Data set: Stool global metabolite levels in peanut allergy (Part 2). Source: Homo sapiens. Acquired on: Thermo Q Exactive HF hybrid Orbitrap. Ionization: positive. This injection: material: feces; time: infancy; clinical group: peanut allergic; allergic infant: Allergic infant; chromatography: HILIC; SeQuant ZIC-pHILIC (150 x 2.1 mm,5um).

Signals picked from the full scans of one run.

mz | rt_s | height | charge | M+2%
511.162 | 802 | 1.8e5 | 1 | -
511.166 | 802 | 1.8e5 | 1 | -
191.067 | 803 | 4.1e5 | 1 | -
116.071 | 803 | 3.4e5 | - | -
146.118 | 803 | 3.2e5 | - | -
159.113 | 803 | 1.8e5 | - | -
219.098 | 803 | 1.6e5 | - | -
191.122 | 803 | 1.4e5 | - | -
159.113 | 804 | 1.3e5 | - | -
698.249 | 806 | 1.7e5 | 1 | -
234.077 | 807 | 3.3e5 | - | -
147.113 | 807 | 1.9e5 | - | -
276.157 | 807 | 1.6e5 | 1 | -
276.154 | 807 | 1.6e5 | 1 | -
153.103 | 807 | 1.6e5 | - | -
347.231 | 807 | 1.5e5 | 1 | -
372.112 | 807 | 1.3e5 | - | -
249.146 | 808 | 1.5e5 | - | -
347.227 | 808 | 1.4e5 | 1 | -
159.185 | 810 | 1.3e5 | - | -
204.087 | 810 | 1.2e5 | - | -
244.080 | 812 | 1.6e5 | 1 | -
198.098 | 812 | 1.3e5 | - | -
123.041 | 813 | 4.3e5 | 1 | 9
147.113 | 813 | 2.5e5 | - | -
222.134 | 813 | 1.7e5 | - | -
203.176 | 813 | 1.5e5 | - | -
178.144 | 816 | 2.5e5 | - | -
286.175 | 816 | 2.2e5 | 1 | -
145.106 | 816 | 1.6e5 | - | -
225.124 | 816 | 1.3e5 | - | -
166.108 | 817 | 2.3e5 | 1 | -
286.177 | 817 | 2.2e5 | 1 | -
156.114 | 817 | 1.3e5 | - | -
222.134 | 818 | 2.2e5 | 1 | -
146.097 | 818 | 1.8e5 | - | -
153.103 | 818 | 1.3e5 | - | -
180.045 | 822 | 1.5e5 | - | -
234.078 | 824 | 3.2e5 | - | -
159.186 | 824 | 1.9e5 | 1 | -
178.144 | 824 | 1.6e5 | - | -
199.119 | 824 | 1.3e5 | - | -
291.168 | 824 | 1.3e5 | - | -
123.041 | 825 | 5.9e5 | 1 | -
163.133 | 825 | 4.1e5 | - | -
341.145 | 825 | 2.3e5 | 1 | -
341.142 | 826 | 2.0e5 | 1 | -
160.147 | 826 | 1.7e5 | - | -
320.163 | 828 | 2.4e5 | 1 | -
123.100 | 830 | 6.3e5 | - | -
103.124 | 830 | 3.2e5 | - | -
164.067 | 831 | 8.6e5 | 1 | -
97.992 | 831 | 1.8e5 | - | -
159.186 | 833 | 2.0e5 | - | -
159.112 | 833 | 1.6e5 | - | -
144.983 | 834 | 5.9e5 | - | -
319.113 | 834 | 3.0e5 | 1 | -
166.087 | 834 | 2.1e5 | 1 | -
319.115 | 835 | 3.2e5 | 1 | -
360.150 | 840 | 4.2e5 | 1 | -
213.099 | 840 | 3.5e5 | - | -
277.151 | 843 | 6.5e5 | 1 | -
247.166 | 843 | 3.0e5 | 1 | -
278.105 | 843 | 1.3e5 | 1 | -
214.091 | 846 | 1.4e5 | - | -
234.078 | 847 | 3.2e5 | - | -
86.061 | 847 | 1.3e5 | - | -
171.113 | 850 | 4.9e5 | - | -
90.092 | 850 | 2.1e5 | - | -
145.102 | 853 | 1.7e5 | - | -
123.041 | 856 | 7.4e5 | - | -
512.196 | 856 | 1.4e5 | - | -
145.104 | 856 | 1.3e5 | - | -
131.118 | 858 | 9.3e5 | 1 | -
715.247 | 858 | 2.5e5 | - | -
730.238 | 859 | 1.8e5 | - | -
116.071 | 860 | 3.0e5 | - | -
72.082 | 860 | 2.9e5 | - | -
214.091 | 862 | 1.5e5 | - | -
145.165 | 863 | 4.0e5 | - | -
128.954 | 863 | 2.9e5 | - | -
146.981 | 863 | 2.5e5 | - | -
168.030 | 863 | 1.4e5 | - | -
309.164 | 864 | 1.3e5 | - | -
309.167 | 865 | 1.3e5 | - | -
233.124 | 867 | 1.9e5 | 1 | -
145.101 | 868 | 5.2e5 | 1 | -
233.125 | 868 | 1.9e5 | 1 | -
72.082 | 869 | 4.0e5 | - | -
234.078 | 869 | 3.1e5 | - | -
152.128 | 870 | 3.8e5 | - | -
227.157 | 870 | 1.2e5 | - | -
146.131 | 872 | 6.6e5 | - | -
81.054 | 872 | 1.6e5 | - | -
180.045 | 872 | 1.5e5 | - | -
145.166 | 873 | 5.8e5 | 1 | -
146.118 | 876 | 1.6e5 | - | -
145.165 | 877 | 5.1e5 | - | -
191.103 | 877 | 2.3e5 | 1 | -
234.078 | 877 | 1.5e5 | - | -
90.092 | 877 | 1.4e5 | - | -
213.099 | 878 | 2.5e5 | - | -
180.087 | 878 | 1.5e5 | - | -
145.101 | 879 | 3.0e5 | - | -
171.150 | 879 | 1.8e5 | - | -
227.159 | 881 | 1.9e5 | - | -
106.087 | 884 | 4.8e5 | - | -
270.057 | 884 | 1.6e5 | 1 | -
144.102 | 885 | 7.0e5 | - | -
278.087 | 885 | 5.8e5 | 1 | -
142.123 | 885 | 1.7e5 | - | -
276.155 | 888 | 3.3e5 | 1 | -
276.156 | 889 | 4.0e5 | 1 | -
214.091 | 889 | 1.3e5 | - | -
708.255 | 892 | 2.5e5 | 1 | 13
513.199 | 894 | 3.9e5 | 1 | -
138.055 | 894 | 1.9e5 | - | -
367.141 | 894 | 1.8e5 | 1 | -
204.087 | 894 | 1.8e5 | - | -
145.102 | 895 | 4.8e5 | 1 | -
337.173 | 895 | 1.9e5 | - | -
145.165 | 897 | 4.9e5 | 1 | -
240.070 | 897 | 1.5e5 | 1 | -
240.072 | 898 | 2.2e5 | 1 | -
147.138 | 898 | 1.9e5 | - | -
270.059 | 898 | 1.7e5 | 1 | -
204.087 | 898 | 1.4e5 | - | -
145.103 | 900 | 5.6e5 | 1 | -
214.091 | 900 | 1.4e5 | - | -
145.166 | 901 | 5.6e5 | - | -
337.171 | 905 | 6.9e5 | 1 | -
215.016 | 908 | 2.4e5 | 1 | -
145.166 | 909 | 4.2e5 | - | -
145.103 | 912 | 3.3e5 | - | -
213.099 | 912 | 2.8e5 | - | -
122.097 | 912 | 1.3e5 | - | -
180.045 | 915 | 1.5e5 | - | -
234.078 | 917 | 3.4e5 | - | -
97.992 | 917 | 2.5e5 | - | -
214.092 | 917 | 1.5e5 | - | -
504.190 | 917 | 1.5e5 | 1 | -
169.098 | 917 | 1.3e5 | - | -
72.045 | 918 | 1.5e5 | - | -
504.195 | 918 | 1.3e5 | 1 | -
171.150 | 919 | 1.7e5 | - | -
199.022 | 919 | 1.4e5 | - | -
260.197 | 921 | 5.9e5 | - | -
131.091 | 921 | 1.5e5 | - | -
376.225 | 922 | 3.7e5 | 1 | -
161.129 | 922 | 1.3e5 | - | -
213.099 | 926 | 2.1e5 | 1 | -
106.087 | 927 | 5.2e5 | - | -
144.983 | 927 | 5.0e5 | - | -
260.198 | 927 | 4.8e5 | 1 | -
126.103 | 927 | 1.7e5 | - | -
161.129 | 927 | 1.4e5 | - | -
131.145 | 928 | 5.4e5 | - | -
104.126 | 928 | 2.3e5 | - | -
103.124 | 928 | 2.0e5 | - | -
86.061 | 928 | 1.7e5 | - | -
146.082 | 928 | 1.3e5 | - | -
104.088 | 931 | 3.6e5 | - | -
234.076 | 931 | 3.3e5 | 1 | -
252.172 | 931 | 1.6e5 | - | -
159.150 | 931 | 1.4e5 | - | -
137.984 | 932 | 1.6e5 | - | -
252.169 | 933 | 2.4e5 | - | -
104.126 | 935 | 5.1e5 | - | -
104.088 | 936 | 7.9e5 | - | -
632.205 | 938 | 2.5e5 | 2 | -
114.070 | 940 | 2.7e5 | - | -
131.474 | 940 | 1.6e5 | - | -
74.061 | 940 | 1.5e5 | - | -
261.227 | 940 | 1.4e5 | - | -
103.855 | 940 | 1.4e5 | - | -
153.100 | 941 | 2.8e5 | - | -
130.763 | 941 | 1.6e5 | - | -
354.283 | 941 | 1.5e5 | - | -
705.731 | 942 | 3.1e5 | - | -
632.706 | 942 | 1.3e5 | - | -
130.762 | 945 | 3.6e5 | 3 | -
131.476 | 945 | 3.1e5 | - | -
188.116 | 945 | 2.8e5 | - | -
105.105 | 945 | 2.1e5 | - | -
105.113 | 945 | 1.4e5 | - | -
130.790 | 945 | 1.4e5 | - | -
175.108 | 945 | 1.4e5 | - | -
131.092 | 946 | 8.7e5 | - | -
104.127 | 946 | 7.2e5 | - | -
104.088 | 946 | 3.3e5 | - | -
706.241 | 946 | 2.1e5 | - | -
618.738 | 946 | 1.8e5 | 2 | -
309.167 | 946 | 1.6e5 | - | -
166.087 | 947 | 1.6e5 | - | -
162.077 | 947 | 1.4e5 | - | -
261.230 | 947 | 1.2e5 | - | -
104.071 | 949 | 6.5e5 | - | -
705.237 | 950 | 8.2e5 | - | -
131.133 | 950 | 3.5e5 | - | -
683.260 | 950 | 2.3e5 | - | -
